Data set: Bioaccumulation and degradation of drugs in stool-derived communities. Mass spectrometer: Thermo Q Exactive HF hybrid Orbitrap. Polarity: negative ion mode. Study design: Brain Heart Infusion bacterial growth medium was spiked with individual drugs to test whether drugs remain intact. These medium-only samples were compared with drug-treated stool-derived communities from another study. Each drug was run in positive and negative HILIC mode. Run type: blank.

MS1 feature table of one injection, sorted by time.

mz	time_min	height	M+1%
234.9837	3.47	2.5e4	-
339.0092	3.47	2.4e4	-
219.8452	3.47	3.0e4	-
143.9149	3.47	2.8e4	-
247.0009	3.47	2.7e4	-
213.0015	3.48	5.8e4	-
198.8942	3.48	2.1e4	-
241.9136	3.49	7.3e4	-
190.8801	3.49	2.3e4	-
160.0609	3.49	2.3e4	-
267.8481	3.50	2.6e4	-
92.0245	3.50	2.5e4	-
353.0244	3.50	2.1e4	-
216.9282	3.50	2.0e4	-
307.8560	3.50	2.6e4	-
103.9362	3.50	2.3e4	-
296.8198	3.50	2.1e4	-
157.9306	3.50	2.0e4	-
114.9891	3.51	5.6e4	-
172.9101	3.51	4.1e4	-
273.9425	3.51	4.0e4	-
175.9240	3.51	2.7e4	-
226.9091	3.51	2.2e4	-
200.8506	3.51	2.2e4	-
186.9334	3.51	2.2e4	-
158.0452	3.51	2.1e4	-
228.1240	3.51	2.0e4	-
91.0189	3.51	8.8e4	-
111.0079	3.51	7.5e4	-
119.9068	3.51	5.0e4	-
146.9976	3.51	2.2e4	-
96.9705	3.51	2.0e4	-
101.9405	3.52	2.5e4	-
173.0927	3.52	2.5e4	-
302.8982	3.52	2.2e4	-
307.9347	3.53	2.7e4	-
310.8876	3.53	2.2e4	-
222.9998	3.53	2.1e4	-
124.9542	3.53	3.1e4	-
357.9242	3.53	2.8e4	-
164.0342	3.53	2.6e4	-
259.0006	3.53	2.3e4	-
92.9282	3.53	2.1e4	-
191.0693	3.54	3.3e4	-
145.9303	3.54	2.7e4	-
352.9197	3.54	2.6e4	-
152.9962	3.54	2.6e4	-
178.8836	3.54	2.4e4	-
147.0445	3.54	2.3e4	-
177.0400	3.54	2.2e4	-
130.9358	3.54	4.2e4	-
127.0393	3.54	2.6e4	-
349.0127	3.54	2.2e4	-
111.0079	3.55	6.9e4	-
276.0175	3.55	4.9e4	-
110.0239	3.55	4.2e4	-
136.8937	3.55	2.1e4	-
146.9323	3.55	2.8e4	-
256.9205	3.55	2.8e4	-
277.9065	3.55	2.6e4	-
208.9361	3.55	2.1e4	-
132.9226	3.56	7.5e4	-
290.8539	3.56	4.2e4	-
280.9158	3.56	2.4e4	-
215.9141	3.56	2.4e4	-
132.8995	3.57	2.3e4	-
71.0129	3.57	2.2e4	-
296.8199	3.57	2.4e4	-
118.0219	3.57	2.1e4	-
111.0079	3.58	8.4e4	-
289.0117	3.58	3.0e4	-
299.0159	3.58	2.3e4	-
143.0706	3.58	2.1e4	-
190.8801	3.58	2.1e4	-
163.9128	3.58	2.4e4	-
352.9196	3.58	2.2e4	-
169.0865	3.58	2.1e4	-
310.8874	3.58	2.1e4	-
112.0396	3.59	2.5e4	-
224.9987	3.59	2.5e4	-
314.9267	3.59	2.0e4	-
189.9311	3.59	2.6e4	-
61.9784	3.60	2.9e4	-
126.0189	3.60	2.4e4	-
144.9587	3.60	2.3e4	-
325.8623	3.60	3.2e4	-
100.9141	3.60	3.1e4	-
156.0296	3.60	2.1e4	-
112.9892	3.61	6.3e4	-
97.9305	3.61	2.5e4	-
581.5265	3.62	3.9e4	-
396.8914	3.62	2.2e4	-
123.0192	3.62	2.1e4	-
113.0060	3.62	1.8e5	-
116.9509	3.62	6.7e4	-
171.0657	3.62	3.1e4	-
130.1137	3.63	4.3e4	-
235.9085	3.63	2.5e4	-
303.0271	3.63	2.5e4	-
173.9301	3.63	2.0e4	-
216.8535	3.63	1.6e5	-
86.0239	3.63	2.8e4	-
113.0073	3.64	2.0e5	-
111.0080	3.64	7.5e4	-
265.8510	3.64	2.5e4	-
214.0706	3.64	2.3e4	-
178.8836	3.64	2.3e4	-
140.9853	3.64	9.7e4	-
112.9926	3.64	3.7e4	-
381.0186	3.64	2.2e4	-
163.0395	3.64	2.0e4	-
210.9161	3.65	2.7e4	-
178.9028	3.65	2.2e4	-
256.9004	3.65	2.1e4	-
275.9061	3.65	7.2e4	-
198.9662	3.65	2.7e4	-
124.0032	3.65	2.4e4	-
185.0815	3.65	2.4e4	-
191.0234	3.65	2.1e4	-
92.0245	3.66	2.2e4	-
214.8796	3.66	9.2e4	-
142.9808	3.66	2.8e4	-
299.0155	3.66	2.3e4	-
317.0226	3.66	2.1e4	-
103.9194	3.67	2.4e4	-
254.8527	3.67	2.3e4	-
144.8911	3.67	2.0e4	-
277.9064	3.67	2.8e4	-
598.5165	3.67	2.4e4	-
198.8943	3.67	2.3e4	-
626.5481	3.68	3.1e4	-
227.1399	3.68	2.8e4	-
61.9785	3.68	2.8e4	-
149.0023	3.68	2.2e4	-
280.9156	3.68	2.6e4	-
240.9108	3.69	1.6e5	-
196.0222	3.69	2.2e4	-
292.8963	3.69	2.2e4	-
330.9373	3.69	2.2e4	-
113.0059	3.70	1.7e5	-
149.0238	3.70	2.1e4	-
610.5612	3.70	2.1e4	-
371.0149	3.70	2.2e4	-
116.9503	3.70	6.4e4	-
294.8966	3.70	2.4e4	-
191.0129	3.70	2.4e4	-
127.0392	3.70	2.3e4	-
241.8987	3.70	2.2e4	-
170.9437	3.71	6.9e4	-
191.0692	3.71	2.4e4	-
224.9989	3.71	2.4e4	-
228.1239	3.71	2.2e4	-
215.9138	3.71	2.1e4	-
113.0073	3.72	1.9e5	-
194.9054	3.73	1.9e5	-
158.0453	3.73	2.7e4	-
341.0044	3.73	2.3e4	-
175.9240	3.73	2.1e4	-
191.0134	3.73	2.2e4	-
149.9938	3.73	2.2e4	-
112.9627	3.74	1.7e5	-
306.9187	3.74	2.0e4	-
102.9559	3.74	1.1e5	-
162.9131	3.75	2.6e4	-
126.0302	3.75	2.2e4	-
143.0706	3.75	2.0e4	-
222.9997	3.76	2.4e4	-
191.0136	3.76	2.8e4	-
140.9853	3.77	1.3e5	-
113.0072	3.77	1.7e5	-
128.9961	3.78	4.4e4	-
